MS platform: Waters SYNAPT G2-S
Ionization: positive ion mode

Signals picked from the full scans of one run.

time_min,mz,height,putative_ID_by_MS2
13.39,759.571,2.2e3,
13.39,619.523,2.2e3,
13.39,325.211,2.2e3,
13.39,955.649,2.1e3,
13.39,956.683,1.5e3,
13.39,635.492,1.5e3,
13.39,385.338,1.4e3,
13.39,649.442,1.3e3,
13.39,785.535,1.3e3,
13.39,638.479,1.2e3,
13.39,799.603,1.1e3,
13.39,805.613,1.1e3,
13.39,855.557,1.1e3,
13.39,549.485,1.0e3,
13.39,985.722,9.5e2,
13.39,885.633,9.4e2,
13.39,483.366,9.1e2,
13.39,801.524,8.2e2,
13.39,381.262,8.2e2,
13.39,773.558,7.9e2,
13.39,677.454,7.9e2,
13.39,631.562,7.7e2,
13.39,941.646,7.5e2,
13.39,355.281,7.4e2,
13.39,691.517,7.3e2,
13.39,314.276,7.2e2,
13.39,798.600,7.0e2,
13.39,871.625,7.0e2,
13.42,956.671,2.0e3,
13.42,493.386,1.6e3,
13.42,981.691,1.4e3,
13.42,802.585,1.0e3,
13.42,791.600,9.8e2,
13.42,797.616,9.5e2,
13.42,839.604,9.2e2,
13.46,791.533,1.3e3,
13.46,777.578,1.2e3,
13.46,256.262,1.1e3,
13.46,987.648,1.0e3,
13.46,983.712,9.2e2,
13.46,964.682,7.8e2,
13.51,682.541,2.3e3,
13.51,969.661,9.0e2,
13.51,590.483,8.9e2,
13.51,885.586,8.8e2,
13.55,719.551,2.3e3,
13.55,688.494,2.1e3,
13.55,803.594,1.4e3,
13.55,340.320,1.1e3,
13.55,789.563,1.0e3,
13.55,731.536,1.0e3,
13.55,745.554,1.0e3,
13.55,793.603,1.0e3,
13.55,944.706,9.8e2,
13.55,761.555,7.3e2,
13.55,667.518,7.2e2,
13.58,550.626,5.9e3,
13.58,124.087,2.1e3,
13.58,413.265,1.4e3,
13.58,843.585,1.1e3,
13.58,952.642,9.6e2,
13.58,429.237,9.1e2,
13.58,737.543,9.0e2,
13.58,958.657,7.2e2,
13.61,270.278,3.4e3,
13.61,682.537,2.9e3,
13.61,282.278,1.9e3,
13.61,957.701,1.6e3,
13.61,126.102,1.3e3,
13.61,632.628,1.3e3,
13.61,659.610,1.0e3,
13.61,960.696,1.0e3,
13.61,820.627,9.5e2,
13.61,179.128,9.1e2,
13.61,547.469,8.7e2,
13.61,771.611,8.1e2,
13.61,816.553,8.1e2,
13.65,703.467,4.3e3,
13.65,799.554,2.2e3,
13.65,138.102,1.6e3,
13.65,936.733,1.1e3,
13.65,573.485,1.1e3,
13.65,864.689,1.1e3,
13.65,624.625,1.0e3,
13.65,775.578,1.0e3,
13.65,393.297,1.0e3,
13.65,708.559,9.8e2,
13.65,901.701,9.0e2,
13.65,817.702,8.5e2,
13.65,828.603,8.4e2,
13.65,871.595,8.1e2,
13.65,491.369,7.1e2,
13.65,996.666,7.0e2,
13.68,687.492,4.0e3,
13.68,665.510,3.5e3,
13.68,337.272,3.4e3,
13.68,630.615,3.2e3,
13.68,605.474,1.7e3,
13.68,898.680,1.6e3,
13.68,385.341,1.5e3,
13.68,812.620,1.3e3,
13.68,642.527,1.3e3,
13.68,868.597,1.3e3,
13.68,883.697,1.2e3,
13.68,788.564,1.1e3,
13.68,710.552,1.1e3,
13.68,785.551,9.8e2,
13.68,841.618,9.8e2,
13.68,957.633,9.2e2,
13.68,855.624,9.0e2,
13.68,620.622,8.9e2,
13.68,989.660,8.9e2,
13.68,997.661,8.7e2,
13.68,960.745,8.5e2,
13.68,804.593,8.4e2,
13.68,870.584,8.2e2,
13.68,830.561,7.8e2,
13.68,925.673,7.8e2,
13.68,759.532,7.3e2,
13.68,764.600,7.1e2,
13.74,663.450,5.4e3,
13.74,591.495,4.4e3,
13.74,367.334,2.5e3,
13.74,659.491,1.6e3,
13.74,708.507,1.5e3,
13.74,735.567,1.4e3,
13.74,954.717,1.0e3,
13.74,134.071,7.8e2,
13.74,148.086,7.8e2,
13.74,509.380,7.3e2,
13.74,925.604,7.3e2,
13.77,815.695,4.2e3,SM 42:1;O2; C47H95N2O6P [M+H]+
13.77,733.507,2.6e3,
13.77,111.091,2.3e3,
13.77,915.682,1.7e3,
13.77,780.627,1.4e3,
13.77,853.651,1.2e3,
13.77,666.636,1.2e3,
13.77,811.633,1.1e3,
13.77,867.563,1.0e3,
13.77,979.649,9.1e2,
13.77,280.096,8.3e2,
13.77,1021.671,7.3e2,
13.81,151.097,2.7e3,
13.81,752.587,2.2e3,
13.81,997.674,1.4e3,
13.81,911.652,1.3e3,
13.81,731.523,8.1e2,
13.84,383.329,1.9e4,C27H43O+
13.84,577.516,1.9e4,C37H69O4+
13.84,618.615,5.6e3,
13.84,551.500,4.4e3,
13.84,579.528,3.7e3,
13.84,605.546,1.9e3,
13.84,930.651,1.4e3,
13.84,970.651,1.4e3,
13.84,914.671,1.4e3,
13.84,829.555,1.3e3,
13.84,974.674,1.3e3,
13.84,645.540,1.2e3,
13.84,965.696,1.2e3,
13.84,760.575,1.2e3,
13.84,790.585,1.1e3,
13.84,761.595,1.1e3,
13.84,855.657,9.7e2,
13.84,745.592,9.1e2,
13.84,859.594,9.0e2,
13.84,865.694,8.1e2,
13.84,368.338,7.8e2,
13.87,589.479,2.3e3,
13.87,897.676,2.3e3,
13.87,951.635,1.8e3,
13.87,607.389,1.2e3,
13.87,601.518,1.1e3,
13.87,593.507,1.1e3,
13.87,789.590,1.1e3,
13.87,805.544,1.1e3,
13.87,177.113,1.0e3,
13.87,935.653,9.7e2,
13.87,776.545,8.1e2,
13.87,977.669,7.0e2,
13.93,339.288,2.9e3,
13.93,136.087,1.8e3,
13.93,941.664,1.7e3,
13.93,163.097,1.6e3,
13.93,149.082,1.6e3,
13.93,165.113,1.4e3,
13.93,799.571,1.3e3,
13.93,192.124,1.2e3,
13.93,150.102,1.2e3,
13.93,865.688,8.5e2,
13.93,731.538,8.2e2,
13.93,176.093,7.7e2,
13.93,161.081,7.2e2,
13.93,684.537,7.0e2,
13.97,110.071,2.2e3,
13.97,787.562,2.1e3,
13.97,112.087,2.0e3,
13.97,731.479,1.7e3,
13.97,732.506,1.6e3,
13.97,137.082,1.2e3,
13.97,773.584,1.1e3,
13.97,923.693,1.1e3,
13.97,194.139,9.3e2,
13.97,943.669,8.7e2,
13.97,778.575,8.0e2,
14.00,604.600,3.6e3,Cer 40:1;O2; C40H79NO3 [M+H-H2O]+
14.00,738.586,2.3e3,
14.00,775.563,2.2e3,
14.00,479.334,1.6e3,
14.00,693.530,1.6e3,
14.00,733.533,1.3e3,
14.00,979.679,1.2e3,
14.00,998.679,1.1e3,
14.00,736.570,1.1e3,
14.00,929.627,1.0e3,
14.00,178.108,1.0e3,
14.00,900.691,9.6e2,
14.00,180.124,8.7e2,
14.00,854.617,8.3e2,
14.00,806.559,8.1e2,
14.00,777.576,7.0e2,
14.03,785.584,2.1e3,
14.03,972.653,1.3e3,
14.03,801.561,1.3e3,
14.03,869.603,1.0e3,
14.03,439.375,1.0e3,
14.03,797.588,9.9e2,
14.03,771.586,9.9e2,
14.03,778.614,9.3e2,
14.03,761.522,8.7e2,
14.03,733.554,8.2e2,
14.03,996.663,7.8e2,
14.03,848.658,7.7e2,
14.03,828.598,7.3e2,
14.07,955.663,5.3e3,
14.07,384.332,5.1e3,
14.07,313.272,3.3e3,
14.07,603.532,3.0e3,
14.07,959.690,2.6e3,
14.07,958.673,2.1e3,
14.07,942.691,1.5e3,
14.07,833.586,1.0e3,
14.07,731.574,8.3e2,
14.07,628.516,7.0e2,
14.07,523.360,7.0e2,
14.10,843.567,2.3e3,
14.10,829.579,1.4e3,
14.10,813.564,1.3e3,
14.10,563.464,1.3e3,
14.10,784.573,1.3e3,
14.10,999.691,1.3e3,
14.10,975.684,1.2e3,
14.10,507.365,1.2e3,
14.10,797.550,1.2e3,
14.10,747.504,1.2e3,
14.10,813.617,1.2e3,
14.10,748.571,1.1e3,
14.10,777.558,1.0e3,
14.10,661.509,9.9e2,
14.10,805.614,9.7e2,
14.10,761.546,8.9e2,
14.10,340.291,8.5e2,
14.10,597.485,7.5e2,
14.10,631.564,7.4e2,
14.16,954.651,3.6e3,
14.16,787.546,2.9e3,
14.16,982.685,1.3e3,
14.16,867.601,1.2e3,
14.16,670.607,1.0e3,
14.16,841.605,1.0e3,
14.16,925.707,9.5e2,
14.16,774.589,9.1e2,
14.16,816.540,9.1e2,
14.16,945.711,7.7e2,
14.16,538.161,7.3e2,
14.19,857.585,2.4e3,
14.19,735.515,1.9e3,
14.19,338.340,1.8e3,
14.19,855.568,1.8e3,
14.19,761.585,1.7e3,
14.19,780.632,1.5e3,
14.19,967.619,1.2e3,
14.19,884.583,1.0e3,
14.19,619.514,9.3e2,
14.19,391.340,9.2e2,
14.19,815.524,8.6e2,
14.19,952.651,7.8e2,
14.23,731.494,8.4e3,
14.23,633.481,4.9e3,
14.23,971.654,3.4e3,
14.23,869.585,2.5e3,
14.23,815.596,2.3e3,
14.23,536.162,2.2e3,
14.23,829.556,2.1e3,
14.23,675.508,1.8e3,
14.23,182.190,1.7e3,
14.23,853.555,1.4e3,
14.23,931.649,1.4e3,
14.23,995.656,1.4e3,
14.23,747.571,1.3e3,
14.23,885.579,1.3e3,
14.23,771.516,1.2e3,
14.23,705.468,1.2e3,
14.23,831.533,1.2e3,
14.23,980.677,1.1e3,
14.23,829.613,1.1e3,
14.23,673.489,9.5e2,
14.23,968.688,9.5e2,
14.23,760.520,9.4e2,
14.23,763.540,8.5e2,
14.23,693.539,8.5e2,
14.23,607.465,8.5e2,
14.23,801.524,8.3e2,
14.23,795.567,7.1e2,
14.26,773.529,5.4e3,
14.26,969.640,2.7e3,
14.26,785.538,2.0e3,
14.26,745.495,1.7e3,
14.26,791.540,1.5e3,
14.26,708.557,1.4e3,
14.26,832.576,1.3e3,
14.26,749.589,1.1e3,
14.26,807.567,1.1e3,
14.26,709.516,9.8e2,
14.26,632.631,9.7e2,
14.26,791.588,8.7e2,
14.30,617.509,9.2e3,
14.30,578.519,7.8e3,
14.30,733.504,4.3e3,
14.30,799.546,4.1e3,
14.30,955.651,3.7e3,
14.30,757.554,3.3e3,
14.30,659.532,1.8e3,
14.30,927.624,1.8e3,
14.30,817.552,1.8e3,
14.30,729.522,1.2e3,
14.30,964.695,1.2e3,
14.30,644.592,1.1e3,
14.30,776.541,1.1e3,
14.30,871.594,1.0e3,
14.33,732.496,3.9e3,
14.33,733.512,3.8e3,
14.33,867.581,3.3e3,
14.33,956.666,3.1e3,
14.33,717.536,2.7e3,
14.33,929.641,2.7e3,
14.33,803.540,2.6e3,
14.33,675.456,2.6e3,
14.33,658.607,2.3e3,
14.33,643.526,2.0e3,
14.33,735.526,1.9e3,
14.33,788.554,1.8e3,
14.33,972.662,1.8e3,
14.33,915.684,1.7e3,
14.33,674.581,1.7e3,
14.33,843.578,1.2e3,
14.39,957.679,4.2e3,
14.39,831.570,3.0e3,
14.39,979.660,2.7e3,
14.39,659.485,2.5e3,
14.39,789.566,2.4e3,
14.39,951.629,1.8e3,
14.39,852.608,1.7e3,
14.39,927.644,1.6e3,
14.42,715.521,6.2e3,
14.42,1191.290,4.9e3,
14.42,937.668,4.2e3,
14.42,939.681,4.1e3,
14.42,771.568,2.5e3,
14.42,837.579,2.1e3,
14.46,953.435,2.1e4,
14.46,1021.537,1.9e4,
14.46,893.971,1.8e4,
14.46,953.371,1.7e4,
14.46,1021.393,1.7e4,
14.46,953.302,1.7e4,
14.46,893.782,1.5e4,
14.46,1021.465,1.5e4,
14.46,1021.609,1.5e4,
14.46,894.096,1.5e4,
14.46,953.702,1.5e4,
14.46,1099.884,1.5e4,
14.46,1100.040,1.4e4,
14.46,1021.681,1.3e4,
14.46,1099.963,1.3e4,
14.46,1100.115,1.2e4,
14.46,841.562,1.1e4,
14.46,893.721,1.1e4,
14.46,1021.251,1.0e4,
14.46,1191.543,9.8e3,
14.46,1100.270,9.6e3,
14.46,1100.194,9.3e3,
14.46,1099.807,9.2e3,
14.46,1191.374,8.2e3,
14.46,1191.461,8.0e3,
14.46,1191.793,8.0e3,
14.46,1191.876,7.1e3,
14.46,1021.822,7.0e3,
14.46,893.033,6.1e3,
